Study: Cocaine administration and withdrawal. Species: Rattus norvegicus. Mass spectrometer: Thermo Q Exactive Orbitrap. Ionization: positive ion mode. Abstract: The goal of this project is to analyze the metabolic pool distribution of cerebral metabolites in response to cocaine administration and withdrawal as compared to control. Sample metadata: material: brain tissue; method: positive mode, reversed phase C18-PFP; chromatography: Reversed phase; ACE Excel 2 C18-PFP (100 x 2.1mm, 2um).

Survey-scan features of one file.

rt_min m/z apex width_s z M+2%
0.66 151.1 1.1e5 2 - -
0.66 555.8 9.5e4 2 - -
0.66 324.9 9.4e4 1 - -
0.66 680.9 7.2e4 4 - -
0.66 523.8 7.1e4 2 - -
0.66 696.3 6.2e4 3 - -
0.66 966.9 5.7e4 5 - -
0.66 989.4 5.4e4 1 - -
0.66 998.1 5.2e4 3 - -
0.66 822.8 4.3e4 3 - -
0.66 738.7 3.8e4 7 - -
0.66 508.9 3.1e4 1 - -
0.66 245.0 1.0e5 2 - -
0.66 441.1 7.1e4 2 - -
0.66 430.9 6.6e4 1 - -
0.66 805.5 6.2e4 2 - -
0.66 339.1 6.0e4 2 - -
0.66 272.4 5.6e4 2 - -
0.66 108.0 5.2e4 2 - -
0.66 238.1 4.9e4 2 - -
0.66 682.9 4.2e4 4 - -
0.66 523.1 3.3e4 5 - -
0.66 949.3 3.1e4 2 - -
0.67 330.8 1.1e5 2 - -
0.67 122.1 6.5e4 3 - -
0.67 487.5 4.6e4 1 - -
0.68 362.7 1.5e5 2 1 -
0.68 209.0 1.5e5 3 - -
0.68 130.3 9.8e4 2 - -
0.68 305.9 7.0e4 2 - -
0.68 333.1 5.5e4 3 - -
0.68 251.2 4.1e4 3 - -
0.68 174.2 9.2e4 2 - -
0.68 84.2 3.6e4 2 - -
0.69 207.2 1.4e5 2 - -
0.69 188.0 1.0e5 4 - -
0.69 327.0 9.5e4 3 - -
0.70 350.0 1.4e5 3 1 26
0.70 226.0 7.0e4 2 - -
0.70 374.9 6.5e4 3 - -
0.70 332.1 5.7e4 3 - -
0.70 356.1 5.1e4 2 - -
0.70 245.7 4.9e4 2 - -
0.70 343.9 3.6e4 4 - -
0.70 373.9 3.5e4 2 - -
0.70 212.9 3.4e4 5 - -
0.70 219.2 3.2e4 3 - -
0.70 248.2 1.5e5 2 1 5
0.70 202.0 1.3e5 3 - -
0.70 357.0 1.3e5 2 1 26
0.70 241.0 1.2e5 2 1 -
0.70 194.9 1.2e5 4 - -
0.70 367.9 1.1e5 3 - -
0.70 187.3 9.2e4 4 - -
0.70 181.0 8.2e4 5 - -
0.70 349.2 6.7e4 2 - -
0.70 481.9 6.6e4 2 - -
0.70 152.2 6.2e4 2 - -
0.70 319.9 6.1e4 2 - -
0.70 378.1 5.7e4 2 - -
0.70 345.7 5.6e4 2 - -
0.70 220.1 5.2e4 2 - -
0.70 201.3 4.7e4 4 - -
0.70 464.8 4.0e4 2 - -
0.70 360.9 3.8e4 5 - -
0.70 348.3 3.5e4 2 - -
0.71 465.7 1.4e5 2 - -
0.71 383.7 9.2e4 3 1 14
0.71 472.8 9.0e4 2 1 -
0.71 376.7 8.3e4 2 - -
0.71 268.1 6.1e4 2 - -
0.71 458.7 4.9e4 2 - -
0.71 368.8 4.6e4 2 - -
0.72 159.1 9.0e4 3 - -
0.72 352.9 8.5e4 2 - -
0.72 384.0 6.2e4 3 1 21
0.72 432.6 6.2e4 3 - -
0.72 529.8 6.0e4 2 - -
0.72 304.2 5.6e4 2 - -
0.72 490.0 5.2e4 2 - -
0.72 262.1 3.8e4 5 - -
0.72 627.5 3.5e4 2 - -
0.72 302.1 3.3e4 2 - -
0.72 522.7 3.2e4 2 - -
0.72 261.0 9.5e4 3 - -
0.72 538.0 6.0e4 2 - -
0.72 432.1 4.3e4 3 - -
0.72 879.5 4.0e4 2 - -
0.72 627.9 3.5e4 2 - -
0.72 423.0 3.3e4 2 1 -
0.72 233.1 3.2e4 2 - -
0.72 433.0 3.1e4 2 - -
0.73 782.1 1.4e5 3 - -
0.73 175.2 1.3e5 2 - -
0.73 880.4 1.1e5 2 1 15
0.73 196.0 8.6e4 2 - -
0.73 283.0 7.1e4 3 - -
0.73 134.1 6.6e4 5 - -
0.73 265.0 6.1e4 4 - -
0.73 774.4 6.0e4 4 - -
0.73 612.6 5.8e4 2 1 -
0.73 221.2 5.0e4 4 - -
0.73 123.2 4.5e4 2 - -
0.73 636.3 4.0e4 3 - -
0.74 157.1 1.4e5 2 - -
0.74 325.0 1.3e5 3 1 -
0.74 342.9 1.3e5 4 - -
0.74 270.8 8.2e4 5 - -
0.74 328.2 7.3e4 2 - -
0.74 455.0 7.1e4 2 - -
0.74 796.9 6.1e4 2 1 -
0.74 954.6 5.8e4 2 - -
0.74 272.1 3.8e4 3 - -
0.74 446.0 3.6e4 2 - -
0.74 529.1 3.4e4 3 - -
0.74 611.8 3.4e4 2 - -
0.74 666.9 3.3e4 2 1 -
0.74 454.0 3.1e4 3 - -
0.74 342.3 6.5e4 3 - -
0.74 506.7 4.2e4 4 1 -
0.75 207.0 8.7e4 2 - -
0.75 176.0 7.4e4 3 - -
0.75 503.8 5.1e4 2 - -
0.75 449.9 3.8e4 2 1 -
0.75 701.8 3.2e4 1 - -
0.76 287.9 1.4e5 3 1 -
0.76 213.9 1.2e5 2 1 -
0.76 337.0 1.1e5 2 - -
0.76 230.4 1.4e5 3 - -
0.76 345.0 4.6e4 5 - -
0.76 393.7 3.1e4 3 - -
0.77 161.1 4.5e4 4 - -
0.78 190.1 1.1e5 3 - -
0.78 238.1 7.5e4 3 1 -
0.78 676.8 6.9e4 5 1 -
0.79 301.9 7.4e4 3 - -
0.79 266.1 6.3e4 2 1 -
0.79 235.2 5.2e4 2 - -
0.79 220.1 3.6e4 3 - -
0.79 189.1 3.6e4 3 - -
0.79 605.9 3.3e4 3 - -
0.80 247.1 7.3e4 3 - -
0.80 369.8 5.4e4 2 - -
0.80 171.1 4.4e4 12 - -
0.80 276.2 3.4e4 3 - -
0.80 555.7 3.2e4 2 1 -
0.80 508.2 7.5e4 3 - -
0.80 775.7 6.7e4 3 1 12
0.80 217.0 3.9e4 5 - -
0.81 775.5 1.0e5 2 1 8
0.81 428.8 9.2e4 2 1 -
0.82 145.1 6.3e4 12 - -
0.82 428.0 6.2e4 3 - -
0.82 774.7 4.5e4 3 - -
0.82 757.9 3.3e4 4 - -
0.82 678.9 8.5e4 2 1 -
0.82 325.0 5.3e4 3 - -
0.83 203.1 1.3e5 2 - -
0.84 503.9 7.2e4 2 - -
0.84 809.9 6.2e4 1 - -
0.85 322.8 3.3e4 2 1 -
0.86 123.1 9.7e4 3 - -
0.86 212.1 6.9e4 2 - -
0.87 168.1 9.1e4 2 - -
0.87 295.1 3.9e4 3 - -
0.88 198.1 1.3e5 2 - -
0.88 130.2 7.7e4 2 - -
0.88 184.4 5.3e4 5 - -
0.89 129.2 9.3e4 2 - -
0.89 351.2 8.6e4 3 1 13
0.89 135.1 4.2e4 6 - -
0.90 764.6 1.1e5 2 1 9
0.90 228.1 9.2e4 2 1 9
0.90 648.7 7.1e4 2 1 -
0.91 124.3 7.4e4 5 - -
0.91 180.1 6.8e4 5 - -
0.91 267.2 5.8e4 2 1 -
0.92 143.1 5.1e4 4 - -
0.92 219.2 3.6e4 2 - -
0.92 337.2 3.4e4 3 1 -
0.92 249.1 9.9e4 2 1 -
0.92 212.1 4.0e4 2 - -
0.93 391.1 3.8e4 2 - -
0.93 514.8 3.4e4 3 1 10
0.93 224.1 3.3e4 7 - -
0.94 416.8 1.5e5 3 1 -
0.94 433.9 1.5e5 3 1 6
0.94 194.2 4.1e4 3 - -
0.94 231.2 3.1e4 5 - -
0.94 257.1 9.9e4 2 - -
0.94 277.3 5.6e4 2 - -
0.94 256.2 3.8e4 2 - -
0.94 348.2 3.7e4 1 1 -
0.95 154.1 1.3e5 2 - -
0.95 260.2 4.0e4 2 - -
0.96 207.1 9.9e4 2 1 -
0.96 247.2 3.3e4 2 - -
0.97 534.1 5.7e4 2 1 -
0.97 177.0 3.5e4 4 - -
0.97 209.2 5.6e4 4 - -
